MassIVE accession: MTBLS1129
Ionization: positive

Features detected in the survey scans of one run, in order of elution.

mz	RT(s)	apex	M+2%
312.329	600	8.1e3	-
280.098	600	7.0e3	-
310.314	600	6.7e3	-
141.001	600	6.6e3	-
167.996	600	5.6e3	-
132.055	600	4.1e3	-
409.269	600	2.9e3	-
444.329	601	3.5e3	-
338.340	601	2.8e3	-
577.413	601	2.4e3	-
229.142	601	7.7e3	-
235.043	601	2.5e3	-
236.070	601	4.5e3	-
806.559	601	2.5e3	-
339.287	602	2.1e3	-
641.510	602	4.0e3	16
784.579	602	2.9e3	-
236.073	603	4.4e3	-
218.151	606	2.7e3	-
786.604	607	2.3e3	-
194.154	607	9.4e3	-
190.110	608	2.4e3	-
236.073	608	4.7e3	-
338.341	608	2.6e3	-
139.096	608	2.4e3	-
786.595	609	2.1e3	-
558.486	609	4.0e3	-
518.488	609	2.7e3	9
518.495	609	2.4e3	10
615.494	610	2.1e3	-
492.478	610	2.8e3	-
236.070	611	4.2e3	-
280.098	611	2.4e3	-
229.142	612	7.5e3	-
445.363	613	2.6e3	-
230.141	613	2.6e3	-
217.104	615	1.1e4	-
280.098	615	2.1e3	-
236.070	615	4.6e3	-
450.285	615	3.5e3	-
245.099	615	2.6e3	-
832.578	616	3.0e3	-
428.334	616	2.2e3	-
236.073	617	4.6e3	-
164.120	621	2.3e3	-
810.605	622	3.1e3	-
236.073	624	4.9e3	-
444.332	625	2.6e3	-
230.141	625	2.4e3	-
235.043	625	2.2e3	-
217.104	625	1.1e4	-
217.107	626	1.0e4	-
236.070	626	4.7e3	-
218.151	626	2.7e3	-
220.023	629	5.9e3	-
137.107	629	4.2e3	-
176.118	629	2.6e3	-
123.091	629	1.2e4	-
164.117	629	4.0e3	-
152.118	629	3.1e3	-
167.153	629	2.4e3	-
312.152	629	2.4e3	-
338.347	630	1.0e4	-
312.330	630	8.6e3	-
280.098	630	6.4e3	-
141.000	630	6.3e3	-
167.995	630	5.6e3	-
375.213	630	4.0e3	-
318.928	630	3.0e3	-
370.354	630	2.9e3	-
382.314	630	2.5e3	-
138.102	631	1.1e4	-
150.102	631	7.6e3	-
109.076	631	6.0e3	-
149.081	631	5.0e3	-
274.273	631	4.3e3	-
167.094	631	2.2e3	-
139.096	631	2.3e3	-
97.075	632	9.7e3	-
133.073	632	2.1e3	-
152.085	632	2.3e3	-
126.067	633	2.2e3	-
444.329	633	3.1e3	-
185.114	634	8.3e3	-
171.184	634	2.7e3	-
338.340	634	4.0e3	-
229.142	634	1.0e4	-
301.075	634	5.7e3	-
243.941	634	2.5e3	-
149.931	635	1.1e4	-
316.930	635	4.2e3	-
437.193	635	3.8e3	-
425.213	635	3.0e3	-
245.099	635	3.0e3	-
561.414	635	2.6e3	-
318.926	635	2.3e3	-
421.211	635	2.3e3	-
166.107	635	1.4e4	-
121.966	635	1.4e4	-
236.070	635	1.0e4	-
